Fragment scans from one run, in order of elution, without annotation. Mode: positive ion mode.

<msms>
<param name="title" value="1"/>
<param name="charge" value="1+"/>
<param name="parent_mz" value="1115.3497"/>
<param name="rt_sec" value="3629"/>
<mz_values>355.0772 1038.1532 429.0527 356.0876 430.0876 1052.3433 504.2511 445.1705 503.2166 281.0482 341.0827 1069.4778 267.0207 577.2552 342.0587 371.1575 446.1210 282.0158 248.9232 415.1279 372.1207 448.5081</mz_values>
<intensity_values>100 69 64 60 44 41 37 33 33 31 26 18 18 17 12 12 11 9 9 8 8 7</intensity_values>
</msms>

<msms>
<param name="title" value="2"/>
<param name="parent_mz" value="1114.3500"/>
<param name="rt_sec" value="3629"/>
<mz_values>355.0543 503.0721 1068.7424 429.0104 1037.3502 281.0490 340.9502 371.0475 1051.5264 445.0646 1069.8199 577.2012 1036.4385 415.0899 267.0148 1050.8840 519.1854 593.1614 251.0005 325.0478 1079.0215 356.0243</mz_values>
<intensity_values>100 66 55 49 33 28 19 18 17 14 12 11 8 7 7 7 4 4 4 4 3 2</intensity_values>
</msms>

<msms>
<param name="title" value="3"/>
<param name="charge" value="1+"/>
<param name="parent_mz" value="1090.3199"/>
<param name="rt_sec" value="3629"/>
<mz_values>1041.3927 1040.7684 1055.3661 357.0833 429.0766 431.1385 355.0704 281.0176 355.9828 505.1438 506.1111 1025.3024 504.1910 507.2238 371.1011 372.0020 430.1582 359.2594 446.1727 373.1042 578.6133 268.9386</mz_values>
<intensity_values>100 72 51 26 26 20 17 17 16 12 12 11 11 10 9 9 8 8 8 7 7 6</intensity_values>
</msms>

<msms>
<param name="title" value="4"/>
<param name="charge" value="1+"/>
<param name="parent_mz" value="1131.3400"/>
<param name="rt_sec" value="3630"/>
<mz_values>1060.7789 968.8158 859.0240 832.9816 1114.1404 1070.9386 342.2756 388.1909 471.3946 796.7819 1068.0010 835.5662 1096.0776 509.2484 969.8313 746.2875 836.9393 1071.6702 886.8428 721.6506 281.0934 1112.9235</mz_values>
<intensity_values>100 69 52 42 40 37 34 34 32 27 26 20 19 19 17 16 15 11 10 9 9 8</intensity_values>
</msms>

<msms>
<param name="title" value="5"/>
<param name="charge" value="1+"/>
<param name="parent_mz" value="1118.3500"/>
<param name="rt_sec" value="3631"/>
<mz_values>357.1223 355.0788 505.0969 1041.4146 632.7432 1055.5334 430.1354 343.1388 356.1484 504.2647 956.7419 432.1474 431.1155 358.1684 1099.9131 614.5237 1040.6750 630.7213 281.0292 359.2750 445.1699 616.6023</mz_values>
<intensity_values>100 76 60 55 49 49 36 33 31 31 29 29 27 25 21 21 20 19 18 18 17 16</intensity_values>
</msms>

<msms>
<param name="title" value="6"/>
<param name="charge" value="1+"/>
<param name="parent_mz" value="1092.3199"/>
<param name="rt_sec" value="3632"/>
<mz_values>1043.1605</mz_values>
<intensity_values>100</intensity_values>
</msms>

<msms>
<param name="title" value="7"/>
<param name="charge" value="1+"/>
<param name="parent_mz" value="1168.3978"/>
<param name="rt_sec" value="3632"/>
<mz_values>1069.6882 1070.6890 1068.6666 1013.7047 835.7874 1012.6924 1151.1437 809.3491 1096.9639 1133.9938 1014.6387 1027.9683 1071.7548</mz_values>
<intensity_values>100 27 19 8 5 4 4 3 2 2 2 2 2</intensity_values>
</msms>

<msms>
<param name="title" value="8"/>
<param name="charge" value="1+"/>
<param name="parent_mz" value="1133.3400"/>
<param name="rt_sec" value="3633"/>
<mz_values>1114.9611 646.9429 628.8016 1070.1130 1115.6562 1073.9362 976.9498 264.8425 629.7671 650.7435 599.7176 971.9850 970.7357 835.7612 712.6398 355.1198 877.4916 836.7274 647.8766 1079.5778 1048.5875 990.0463</mz_values>
<intensity_values>100 90 86 72 59 57 52 50 49 43 42 42 41 41 39 39 38 37 36 36 36 36</intensity_values>
</msms>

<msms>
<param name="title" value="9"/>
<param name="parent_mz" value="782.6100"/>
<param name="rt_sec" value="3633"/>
<mz_values>184.0724 391.3191 146.9812 264.2675 265.2708 392.2909 95.0853 294.3142 419.3501 599.4954 577.5143 363.2879 109.1008 121.1007 393.3333 135.1163 93.0696 124.9993 337.2723 107.0851 390.3069 119.0852</mz_values>
<intensity_values>100 42 16 15 14 8 7 7 7 7 6 5 5 5 4 4 4 3 3 3 3 2</intensity_values>
</msms>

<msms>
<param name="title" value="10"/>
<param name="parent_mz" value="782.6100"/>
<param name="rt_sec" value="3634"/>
<mz_values>641.6224 392.2828 723.5516 391.3388 764.6451 601.6667 420.3233 722.6090 393.2771 364.2686 390.3253 184.0339 264.2373 602.6791 619.6704 419.3852 421.3457 599.5642 446.3647 265.2265 600.6693 422.3608</mz_values>
<intensity_values>100 78 41 32 21 20 16 13 11 11 10 10 8 7 7 7 6 6 6 6 4 4</intensity_values>
</msms>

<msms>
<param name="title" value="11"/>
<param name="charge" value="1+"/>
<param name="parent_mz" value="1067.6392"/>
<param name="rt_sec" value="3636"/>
<mz_values>899.4534 843.3909 955.5154 787.3273 1011.5770 731.2670</mz_values>
<intensity_values>100 97 87 22 12 3</intensity_values>
</msms>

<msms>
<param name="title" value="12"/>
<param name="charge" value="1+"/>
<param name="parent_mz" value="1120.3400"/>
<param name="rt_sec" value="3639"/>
<mz_values>1043.1731 357.0986 355.1074 356.1841 431.1588 283.1909 506.1359 1102.8097 634.7256 633.6440 617.7192 1101.5892 505.1524 957.8055 523.2863 373.4147 1057.3325 632.7552 795.8053 429.1868 358.1434 285.0645</mz_values>
<intensity_values>100 46 40 40 38 36 33 32 32 32 32 31 29 28 27 27 27 26 25 25 23 22</intensity_values>
</msms>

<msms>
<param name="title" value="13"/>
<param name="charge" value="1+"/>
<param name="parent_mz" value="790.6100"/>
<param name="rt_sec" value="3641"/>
<mz_values>184.0723 185.0759 186.0768 124.9991</mz_values>
<intensity_values>100 23 10 3</intensity_values>
</msms>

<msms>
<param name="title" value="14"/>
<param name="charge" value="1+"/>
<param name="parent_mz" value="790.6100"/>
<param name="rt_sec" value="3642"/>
<mz_values>183.9867 605.5872 184.9984 186.0154 649.6573 772.7134 747.6224 237.0414 771.7426 606.3217 734.4324 238.1120</mz_values>
<intensity_values>100 81 27 14 11 10 8 5 4 4 3 3</intensity_values>
</msms>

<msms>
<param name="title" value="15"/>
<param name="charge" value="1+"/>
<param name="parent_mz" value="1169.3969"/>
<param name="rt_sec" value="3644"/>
<mz_values>1153.1927 1071.9619 1070.7178 1089.7253 1115.3793 685.9106 1039.6337 1154.1144 1111.2488 852.1381 382.1336 1125.0533 578.5027 1116.0698 771.5155 1112.9600 988.5017 553.5673 358.1526 957.9471 547.5293 1059.8646</mz_values>
<intensity_values>100 86 55 39 38 36 36 33 27 26 26 25 24 24 23 20 19 18 17 17 17 16</intensity_values>
</msms>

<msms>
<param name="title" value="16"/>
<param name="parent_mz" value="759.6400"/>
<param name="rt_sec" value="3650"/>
<mz_values>184.0292 618.6824 741.6899 369.4474 617.6848 661.6362 185.1075 504.1713 700.6383 370.4331 281.0246 503.1498 430.1766 699.7559 391.2956</mz_values>
<intensity_values>100 79 18 5 5 5 4 4 4 4 3 3 2 2 2</intensity_values>
</msms>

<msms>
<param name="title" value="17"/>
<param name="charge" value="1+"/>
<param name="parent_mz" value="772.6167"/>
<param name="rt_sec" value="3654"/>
<mz_values>183.9794 631.6656 713.5599 754.7567 532.4224 729.6262 712.6448 184.7748 630.7109</mz_values>
<intensity_values>100 48 8 7 6 6 4 3 2</intensity_values>
</msms>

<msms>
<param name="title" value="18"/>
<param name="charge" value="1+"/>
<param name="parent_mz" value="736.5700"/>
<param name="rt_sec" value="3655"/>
<mz_values>184.0724 185.0760 186.0768 124.9993 367.2437 264.2675</mz_values>
<intensity_values>100 26 12 3 2 2</intensity_values>
</msms>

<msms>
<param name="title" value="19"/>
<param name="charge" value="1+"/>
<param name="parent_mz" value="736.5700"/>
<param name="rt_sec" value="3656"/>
<mz_values>183.9572 184.9725 612.6097 186.0084 367.1889 691.6233 718.6803 264.1967 551.5616 673.6229</mz_values>
<intensity_values>100 28 17 12 5 4 3 3 2 2</intensity_values>
</msms>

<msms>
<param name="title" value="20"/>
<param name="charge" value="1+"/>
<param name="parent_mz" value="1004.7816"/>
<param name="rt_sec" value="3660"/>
<mz_values>625.6626 624.6534 987.0111 723.6689 960.0023 941.9886 930.4839 901.6627 987.8103 924.0466 960.6111 835.7198 597.4240 945.7577 492.4633 661.7492 430.2661 882.8063 623.6390 709.9104 786.9528 836.8331</mz_values>
<intensity_values>100 88 83 58 48 43 29 26 25 25 25 21 20 19 18 18 17 16 15 15 15 15</intensity_values>
</msms>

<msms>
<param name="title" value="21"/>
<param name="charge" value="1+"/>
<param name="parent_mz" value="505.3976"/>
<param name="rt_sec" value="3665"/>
<mz_values>487.4447 460.3966 445.4464 429.4452 497.2679 447.3751 283.0500 443.4367 477.6563 151.0637 269.0973 387.3711 307.3100 403.4630 281.1229 442.4624 417.1551 455.4007 343.1439 332.2820 469.5191 277.2755</mz_values>
<intensity_values>100 36 14 11 11 10 8 8 8 7 6 6 6 6 5 5 5 5 5 5 5 5</intensity_values>
</msms>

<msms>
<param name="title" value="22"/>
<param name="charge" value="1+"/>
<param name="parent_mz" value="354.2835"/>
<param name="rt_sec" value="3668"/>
<mz_values>103.0761 175.0475 337.1993 336.3326 267.0044</mz_values>
<intensity_values>100 72 34 7 2</intensity_values>
</msms>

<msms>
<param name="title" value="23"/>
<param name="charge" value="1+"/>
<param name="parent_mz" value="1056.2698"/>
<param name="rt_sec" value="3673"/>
<mz_values>355.0804 371.1454 445.1312 341.0454 446.1092 356.0180 372.1254 429.1196 430.1156 342.0440 281.1004 267.0152 519.3010 1039.0096 463.2580 282.0381 997.0801 520.1754 503.1938 250.8629 324.9693 504.1879</mz_values>
<intensity_values>100 84 54 42 39 39 38 37 33 31 28 22 21 21 20 16 13 10 10 9 9 8</intensity_values>
</msms>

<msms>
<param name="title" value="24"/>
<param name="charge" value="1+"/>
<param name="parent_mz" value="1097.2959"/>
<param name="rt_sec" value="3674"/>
<mz_values>1079.9469 1080.9510 835.7543 1037.8402 1042.8182 1063.1110 1038.8058 855.0518 809.9033 814.7601 639.5911 608.6327 817.4083 1040.0098 1053.1178 1036.1168 478.4710 810.6536 770.6078 551.7822 922.3105 703.4427</mz_values>
<intensity_values>100 66 53 41 26 25 24 19 18 17 16 16 15 15 13 13 13 13 12 12 12 12</intensity_values>
</msms>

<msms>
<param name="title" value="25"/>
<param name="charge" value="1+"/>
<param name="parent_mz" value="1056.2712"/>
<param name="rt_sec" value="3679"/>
<mz_values>355.0155 371.0479 445.0490 429.0575 340.9601 281.0457 519.1870 266.9125 324.9727 503.1338 1037.9897 250.9448 1038.9609 222.9675 248.8875 284.9958 327.0328 773.4260 415.2085 650.7073 997.1680 355.9701</mz_values>
<intensity_values>100 98 83 66 45 40 30 28 15 12 11 9 7 6 5 5 5 4 4 4 4 3</intensity_values>
</msms>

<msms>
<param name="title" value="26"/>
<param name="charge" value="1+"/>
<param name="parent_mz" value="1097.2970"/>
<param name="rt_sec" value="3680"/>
<mz_values>1079.0172 835.8229 1080.0305 1051.8926 1037.9055 1036.3025 1037.1888 935.7557 1061.0370 997.9879 768.5681 1052.8512 694.5729 867.7477 967.7010 1034.9813 753.6495 726.9323 787.8407 549.3593 945.0094 1049.3729</mz_values>
<intensity_values>100 92 83 60 44 42 40 26 24 22 21 21 20 20 20 19 19 18 18 18 18 17</intensity_values>
</msms>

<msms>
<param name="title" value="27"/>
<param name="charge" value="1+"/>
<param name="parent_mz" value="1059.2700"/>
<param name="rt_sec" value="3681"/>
<mz_values>356.0082 371.1895 355.0820 372.1251 445.1463 446.1691 340.9837 431.0430 447.1541 577.5864 356.9626 281.0114 575.6169 341.9751 430.1511 373.1396 996.0056 461.2893 429.1068 266.9713 342.9225 374.1109</mz_values>
<intensity_values>100 99 98 68 67 65 63 61 60 58 57 53 50 49 45 43 40 39 36 36 35 35</intensity_values>
</msms>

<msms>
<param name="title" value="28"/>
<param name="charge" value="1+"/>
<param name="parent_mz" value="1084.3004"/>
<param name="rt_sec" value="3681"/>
<mz_values>1067.1578 481.3397 603.6853 355.1035 1028.7076 1025.8743 1068.0923 445.1262 371.1057 745.7727 577.6083 355.9945 430.1426 446.1508 816.0615 372.0862 747.5480 503.1855 939.9138 519.1561 266.9429 718.1439</mz_values>
<intensity_values>100 64 64 63 51 46 36 31 30 29 28 27 24 23 21 21 21 20 20 20 18 18</intensity_values>
</msms>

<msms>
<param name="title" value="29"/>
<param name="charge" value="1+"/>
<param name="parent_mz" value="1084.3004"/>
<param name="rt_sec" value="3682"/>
<mz_values>1065.9755 354.9933 445.1211 1066.9135 371.1099 1052.2126 1027.6620 340.9323 1025.8529 1028.7703 1021.2175 827.5596 250.7451 429.1764 266.8795 938.7466 503.1536 784.6357 757.8384 835.7572 651.3600 921.9291</mz_values>
<intensity_values>100 68 39 39 36 28 24 21 21 18 18 17 16 16 15 15 14 14 14 13 13 12</intensity_values>
</msms>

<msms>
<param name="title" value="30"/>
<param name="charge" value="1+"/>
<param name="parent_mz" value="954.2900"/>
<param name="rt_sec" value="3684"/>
<mz_values>237.0779 238.0783 239.0753 223.0629 311.0953 648.5571 163.1494</mz_values>
<intensity_values>100 30 19 6 6 5 4</intensity_values>
</msms>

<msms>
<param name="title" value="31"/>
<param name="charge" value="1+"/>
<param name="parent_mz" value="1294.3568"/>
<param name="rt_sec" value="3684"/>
<mz_values>1260.1608 1259.4185 429.2515 1025.3063 1233.3875 1244.5627 1277.4471 318.2805 814.5162 1077.9092 503.2396 1188.0596 280.9844 430.2315 928.8302 513.6007 341.1035 355.0145</mz_values>
<intensity_values>100 23 23 21 19 19 14 14 13 12 11 9 8 7 4 4 4 2</intensity_values>
</msms>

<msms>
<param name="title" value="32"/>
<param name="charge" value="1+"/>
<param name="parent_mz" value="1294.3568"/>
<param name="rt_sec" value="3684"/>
<mz_values>1259.3303 429.1313 503.1433 1234.8545 355.0918 1276.7660 325.0260 585.4959 815.8744 577.2764 331.2936 1243.4756 892.6664 1259.9496 604.7898 638.5386 1207.2092 809.7943 1222.4036 873.5554 947.1232 1163.9508</mz_values>
<intensity_values>100 65 59 56 50 34 33 27 26 25 25 25 22 22 21 15 12 12 12 12 11 8</intensity_values>
</msms>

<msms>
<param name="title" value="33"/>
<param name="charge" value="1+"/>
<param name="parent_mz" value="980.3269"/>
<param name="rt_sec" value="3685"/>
<mz_values>903.2661 962.8347 600.6305 961.9805 919.7911 503.1982 920.7595 429.0881 599.6476 281.1788 375.1514 916.9556 904.4894 902.2751 837.6826 355.0626 936.8413 869.6262 619.4629 419.3447 944.8291 775.6958</mz_values>
<intensity_values>100 40 37 24 15 14 14 13 12 9 9 8 8 8 8 7 7 7 7 6 6 6</intensity_values>
</msms>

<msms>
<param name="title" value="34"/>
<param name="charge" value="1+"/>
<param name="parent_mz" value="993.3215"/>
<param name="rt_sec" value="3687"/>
<mz_values>933.5367 976.1206 798.8667 949.7601 975.0037 872.7462 617.4990 739.7694 811.9603 241.2143 863.9880 493.6741 809.6864 784.8666 773.7738 929.2931 415.4053 603.7952 829.8748 725.4042 957.5848 879.6998</mz_values>
<intensity_values>100 93 58 54 46 44 38 32 30 28 27 26 26 23 23 23 23 22 21 21 20 19</intensity_values>
</msms>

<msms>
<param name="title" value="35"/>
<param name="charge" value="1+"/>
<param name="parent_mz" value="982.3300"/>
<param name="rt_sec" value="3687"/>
<mz_values>905.3086 835.8228 836.7421 773.7003 837.4756 870.7213 866.7544 505.7229 947.4695 378.3563 238.1817 416.2158 838.9316 601.8579 726.2902 924.1544 605.6724 313.1595 742.7034 954.0570 922.9995 963.8287</mz_values>
<intensity_values>100 48 32 19 14 11 10 10 10 10 10 9 9 9 9 8 8 8 8 7 7 7</intensity_values>
</msms>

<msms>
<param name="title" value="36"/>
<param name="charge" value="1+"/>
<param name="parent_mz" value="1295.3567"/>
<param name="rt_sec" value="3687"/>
<mz_values>1262.3740 1261.4062 671.5405 429.2442 356.1011 342.0440 281.0508 961.9128 1279.4589 1251.1658 798.1998 578.1555 341.0139</mz_values>
<intensity_values>100 34 19 12 12 11 10 10 9 8 7 5 3</intensity_values>
</msms>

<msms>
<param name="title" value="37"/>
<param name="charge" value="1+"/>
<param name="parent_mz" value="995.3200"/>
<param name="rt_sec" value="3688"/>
<mz_values>809.6123 919.6030 958.9208 711.5349 915.0240 713.8967 388.3724 977.8917 605.4717 297.1018 932.9281 400.1547 640.5187 493.5251 756.8337 433.1543 620.4196 649.5000</mz_values>
<intensity_values>100 63 60 58 48 43 40 40 33 30 27 26 24 24 22 19 18 15</intensity_values>
</msms>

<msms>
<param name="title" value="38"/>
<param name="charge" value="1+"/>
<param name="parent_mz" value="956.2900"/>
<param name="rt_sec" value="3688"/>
<mz_values>900.4544 899.4515 844.3937 843.3889 237.0780 238.0783 239.0743 731.2640 788.3320 240.0726 147.9802 764.2401 94.9096 787.3188 530.7751 435.5204 410.6987</mz_values>
<intensity_values>100 89 68 67 52 20 18 9 5 5 4 4 4 4 4 4 4</intensity_values>
</msms>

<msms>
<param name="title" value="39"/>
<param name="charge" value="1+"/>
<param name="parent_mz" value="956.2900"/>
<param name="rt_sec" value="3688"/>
<mz_values>907.2421 899.5421 900.5421 237.0881 239.0360 238.1237 685.2764 905.5878 683.2783</mz_values>
<intensity_values>100 13 13 5 4 3 3 3 2</intensity_values>
</msms>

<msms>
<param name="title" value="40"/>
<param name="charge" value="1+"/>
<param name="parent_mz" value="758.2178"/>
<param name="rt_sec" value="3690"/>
<mz_values>299.0604 281.0499 359.0270 149.0441 415.0348 341.0164 221.0833 355.0682 225.0418 184.0723 344.9748 239.0937 285.0084 167.0546 429.0868 326.9642 475.0006 400.9824 147.0650 223.0625 295.1017 266.9976</mz_values>
<intensity_values>100 73 72 70 47 45 41 38 31 29 24 20 17 16 11 6 5 4 4 4 3 3</intensity_values>
</msms>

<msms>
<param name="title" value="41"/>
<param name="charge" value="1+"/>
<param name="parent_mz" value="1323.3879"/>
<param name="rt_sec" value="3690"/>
<mz_values>429.1667 1261.6541 355.1407 1260.7279 357.1200 504.2067 356.1750 883.2491 282.0245 341.1194 431.1186 1307.3411 326.9968 1070.6936 281.0837 324.9915 741.5782 325.8973 835.7980 342.1799 296.8476 1258.7174</mz_values>
<intensity_values>100 84 62 53 41 29 21 20 19 19 19 18 17 16 13 12 11 9 9 9 9 8</intensity_values>
</msms>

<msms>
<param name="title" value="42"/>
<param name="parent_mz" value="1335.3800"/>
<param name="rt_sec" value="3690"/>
<mz_values>861.7205 1274.7917 1261.2350 1272.2740 810.7023 970.8557 705.6766 629.6253 751.4457 1317.2059 427.4061</mz_values>
<intensity_values>100 70 40 34 33 31 26 24 18 15 13</intensity_values>
</msms>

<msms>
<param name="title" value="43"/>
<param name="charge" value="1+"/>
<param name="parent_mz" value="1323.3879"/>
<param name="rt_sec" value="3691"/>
<mz_values>429.0854 1260.4376 355.0901 356.0796 430.2090 341.9686 371.1036 503.1599 445.0395 281.0486 415.2316 1263.4844 983.0046 504.0815 324.9976 577.2115 282.2347 1258.6875 341.0068 1120.1997 1019.5903 1259.4105</mz_values>
<intensity_values>100 62 51 44 44 36 34 34 23 23 18 18 18 17 17 16 12 12 11 11 9 9</intensity_values>
</msms>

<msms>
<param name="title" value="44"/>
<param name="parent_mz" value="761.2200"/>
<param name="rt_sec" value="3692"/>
<mz_values>184.0723 299.0604 149.0441 300.0609 301.0574 281.0501 282.0501 361.0246 359.0271 360.0277 417.0327 416.0349 283.0475 418.0330 221.0833 356.0692 357.0664 355.0678 343.0139 225.0415 362.0247 432.0857</mz_values>
<intensity_values>100 16 16 12 11 11 9 9 8 8 8 8 7 7 7 7 6 5 5 5 5 5</intensity_values>
</msms>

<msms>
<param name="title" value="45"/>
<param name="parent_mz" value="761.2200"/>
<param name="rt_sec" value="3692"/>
<mz_values>506.1471 281.0445 184.0481 282.0374 505.1549 283.0384 504.1558 431.1189 432.1233 430.1041 284.0469 503.1378 429.1004 342.0553 343.0378 356.1081 341.0288 357.0999 343.9904 744.1575 358.0742 355.0976</mz_values>
<intensity_values>100 83 78 68 68 63 60 40 38 35 26 23 18 14 13 12 12 12 9 8 8 8</intensity_values>
</msms>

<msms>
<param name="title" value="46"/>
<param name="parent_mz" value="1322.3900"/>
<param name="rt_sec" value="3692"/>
<mz_values>429.1042 1258.8794 281.0696 355.1889 503.1456 445.2366 1259.5627 341.0558 371.1504 327.0823 957.6892 1119.0122 356.3618 1243.5150 504.0412 389.2037 743.7024 1262.0500 1277.9595 519.0914 615.8824 324.9895</mz_values>
<intensity_values>100 87 64 44 42 38 38 22 20 19 18 18 17 14 9 9 8 8 8 7 7 7</intensity_values>
</msms>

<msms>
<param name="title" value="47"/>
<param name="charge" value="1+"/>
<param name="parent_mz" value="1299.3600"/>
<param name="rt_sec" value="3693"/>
<mz_values>1243.8826 1155.4034 1046.1254 616.6652 136.1643 1068.8303 375.7900 423.3884 185.8470 1091.2504 272.8946 872.4474 134.8584 872.5435</mz_values>
<intensity_values>100 94 81 76 74 74 74 73 73 72 68 65 65 63</intensity_values>
</msms>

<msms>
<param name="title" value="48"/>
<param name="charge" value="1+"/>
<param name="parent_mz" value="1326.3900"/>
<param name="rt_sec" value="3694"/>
<mz_values>429.2533 1263.3052 356.1654 354.9414 1308.2972 504.1986 446.1060 1260.2493 732.1360 431.0779 1186.1569 432.2194 371.2810 1243.8276 430.3080 580.1639 325.2630 1024.0061 579.1917 356.9505 1247.4711 340.9781</mz_values>
<intensity_values>100 96 65 59 45 43 35 35 33 31 25 25 24 24 23 22 20 14 14 14 12 12</intensity_values>
</msms>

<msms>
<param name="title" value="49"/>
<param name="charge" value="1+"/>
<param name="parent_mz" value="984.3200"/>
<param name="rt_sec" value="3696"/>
<mz_values>925.0004 965.9191 907.3494 908.4227 605.7469 837.8474 906.3293 967.2665 895.8785 560.6956 870.7108 952.2097 953.2665 867.4364 613.5370 686.4354 802.6318 326.1884 727.6870 905.4546 433.4203 940.8197</mz_values>
<intensity_values>100 97 52 52 45 45 43 37 36 34 33 30 30 30 27 26 25 25 24 24 23 23</intensity_values>
</msms>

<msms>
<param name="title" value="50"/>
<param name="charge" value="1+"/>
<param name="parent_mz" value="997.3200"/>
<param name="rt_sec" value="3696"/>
<mz_values>835.6899 776.5490 814.9037 813.8004 938.7325 979.8591 937.7271 912.9283 447.3052 810.0039 978.8622 417.5090 763.7981 497.4650 836.5161 389.3892 854.8730 701.5801 968.9938 429.1545 739.6101 583.7845</mz_values>
<intensity_values>100 21 18 17 12 9 9 8 8 8 8 7 7 7 7 6 6 6 6 6 5 5</intensity_values>
</msms>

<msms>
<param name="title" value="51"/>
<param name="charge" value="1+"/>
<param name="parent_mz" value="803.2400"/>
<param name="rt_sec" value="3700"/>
<mz_values>184.0335 759.7308 760.6475 661.7080 679.6277 744.7004 784.7705 678.6154 662.6467 184.9877 785.7421 758.0841 414.3423 743.8143 758.9055 660.7407 442.3538 618.6482 761.8260 680.7423 481.3007 768.6266</mz_values>
<intensity_values>100 60 22 21 14 12 10 9 8 7 7 4 3 3 3 3 3 2 2 2 2 2</intensity_values>
</msms>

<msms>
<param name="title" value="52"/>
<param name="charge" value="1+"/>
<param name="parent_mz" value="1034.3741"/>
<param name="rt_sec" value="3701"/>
<mz_values>1016.9017 1016.0983 974.7600 953.0497 973.3751 932.8754 655.7415 831.7062 975.8683 742.4016 725.7443 777.6316 431.4789 836.6997 753.6398 770.5948 580.8672 810.8448 898.9631 1017.5994 778.7474 711.9712</mz_values>
<intensity_values>100 91 56 52 30 29 24 24 22 22 21 21 20 20 19 19 19 19 18 18 18 18</intensity_values>
</msms>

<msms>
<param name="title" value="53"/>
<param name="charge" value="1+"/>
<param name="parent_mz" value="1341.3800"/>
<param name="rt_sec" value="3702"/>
<mz_values>1323.8982 1238.2522 712.3301 1280.0466 1292.2371 1119.5760 563.5251 408.4238 475.1201 659.8295 1281.8033 1284.3484 714.2367 933.6560 1049.6147 1167.0015 1169.2070 789.9253 590.4121 783.6653 1253.8988 1026.1908</mz_values>
<intensity_values>100 81 81 78 77 77 66 63 57 53 49 48 47 46 44 43 42 38 36 36 35 30</intensity_values>
</msms>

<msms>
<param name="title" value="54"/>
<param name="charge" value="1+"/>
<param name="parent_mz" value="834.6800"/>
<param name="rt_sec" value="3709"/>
<mz_values>776.6628 775.6611 774.6781 649.6761 446.4426 747.5637 652.6991 777.4043 816.7805</mz_values>
<intensity_values>100 14 14 9 7 7 6 4 3</intensity_values>
</msms>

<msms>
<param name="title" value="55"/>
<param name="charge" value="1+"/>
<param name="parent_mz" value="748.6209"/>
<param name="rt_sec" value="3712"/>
<mz_values>183.9997 364.2554 607.6035 385.2522 730.6146 624.6085 185.0739 703.5769</mz_values>
<intensity_values>100 19 11 7 6 3 3 3</intensity_values>
</msms>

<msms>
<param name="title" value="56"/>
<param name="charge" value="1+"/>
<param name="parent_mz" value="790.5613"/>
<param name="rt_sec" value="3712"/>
<mz_values>184.0619 605.6145 185.0656 772.8407 186.0318 747.5333 771.8763 649.5838</mz_values>
<intensity_values>100 90 24 11 11 8 8 8</intensity_values>
</msms>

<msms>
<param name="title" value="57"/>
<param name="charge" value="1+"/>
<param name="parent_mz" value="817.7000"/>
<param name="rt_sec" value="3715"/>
<mz_values>183.9856 184.9715 799.7260 798.7188 185.9858 758.5386 757.4877</mz_values>
<intensity_values>100 23 18 11 9 4 3</intensity_values>
</msms>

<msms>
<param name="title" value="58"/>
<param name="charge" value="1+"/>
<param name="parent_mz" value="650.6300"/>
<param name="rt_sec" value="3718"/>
<mz_values>632.6897 605.6280 594.3961 633.6302 614.6123 587.4256</mz_values>
<intensity_values>100 8 7 5 3 3</intensity_values>
</msms>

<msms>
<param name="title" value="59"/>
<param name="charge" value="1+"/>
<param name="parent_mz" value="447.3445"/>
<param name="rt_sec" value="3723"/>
<mz_values>289.0745 141.1089 307.1885 85.1082 99.0780 149.0119 431.0950</mz_values>
<intensity_values>100 72 35 16 15 6 3</intensity_values>
</msms>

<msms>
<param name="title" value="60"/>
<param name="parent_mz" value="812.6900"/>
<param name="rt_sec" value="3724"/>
<mz_values>627.6168 794.7615 753.7048 184.0310 632.7136 752.6501 795.7207 671.7838 725.7164 629.5385 754.7633 207.9240 650.9028 628.4604 714.7661 341.3634 605.5900 770.8094 184.9827</mz_values>
<intensity_values>100 99 36 28 15 14 14 8 6 6 5 5 4 4 3 2 2 2 2</intensity_values>
</msms>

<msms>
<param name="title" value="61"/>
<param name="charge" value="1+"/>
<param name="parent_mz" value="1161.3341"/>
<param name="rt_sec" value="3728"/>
<mz_values>1113.2864 1127.3019 429.0741 355.1142 356.1080 1112.4304 431.1465 357.0348 503.1480 280.9817 430.1274 504.2718 340.9691 505.1271 282.0353 343.0175 1097.1747 577.5259 267.0026 1000.0245 445.0101 1143.8866</mz_values>
<intensity_values>100 44 41 38 23 21 21 14 13 13 12 12 10 9 7 6 5 5 4 4 4 4</intensity_values>
</msms>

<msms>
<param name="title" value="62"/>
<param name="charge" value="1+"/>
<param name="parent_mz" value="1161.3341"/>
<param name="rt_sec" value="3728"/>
<mz_values>1112.1415 429.1500 1126.2078 355.0082 430.0818 503.1606 340.9728 356.1273 504.1830 281.0464 1096.1379 267.0053 1110.6523 1143.0938 371.1041 342.0635 446.1947 445.1846 577.0931 873.4532 578.1293 651.4477</mz_values>
<intensity_values>100 47 37 32 30 15 13 12 11 8 6 6 5 5 4 4 4 3 3 3 3 2</intensity_values>
</msms>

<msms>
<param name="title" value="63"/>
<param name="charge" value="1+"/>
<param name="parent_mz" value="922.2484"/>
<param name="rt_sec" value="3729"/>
<mz_values>237.0828 311.0927 355.1682 429.1237 371.1056 385.1322 459.1599 445.1425 607.2864 207.0602 281.0098 341.0286 836.7161 519.2063 533.2842 503.1875 890.3846 903.9076 267.0525 904.7510</mz_values>
<intensity_values>100 15 12 11 10 8 8 8 7 7 7 6 6 5 3 3 3 3 3 2</intensity_values>
</msms>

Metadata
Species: Mus musculus
Mass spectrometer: LTQ Orbitrap Velos
Preparation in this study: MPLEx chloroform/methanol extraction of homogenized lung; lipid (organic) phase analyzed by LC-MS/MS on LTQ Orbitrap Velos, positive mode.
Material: lung
Time: 4 days
Method: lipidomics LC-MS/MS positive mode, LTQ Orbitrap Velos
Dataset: Mouse lung lipidome response to a wild type infectious clone of H7N9 Influenza virus and mutants
Keywords: omics, lipidomics, H7N9
MassIVE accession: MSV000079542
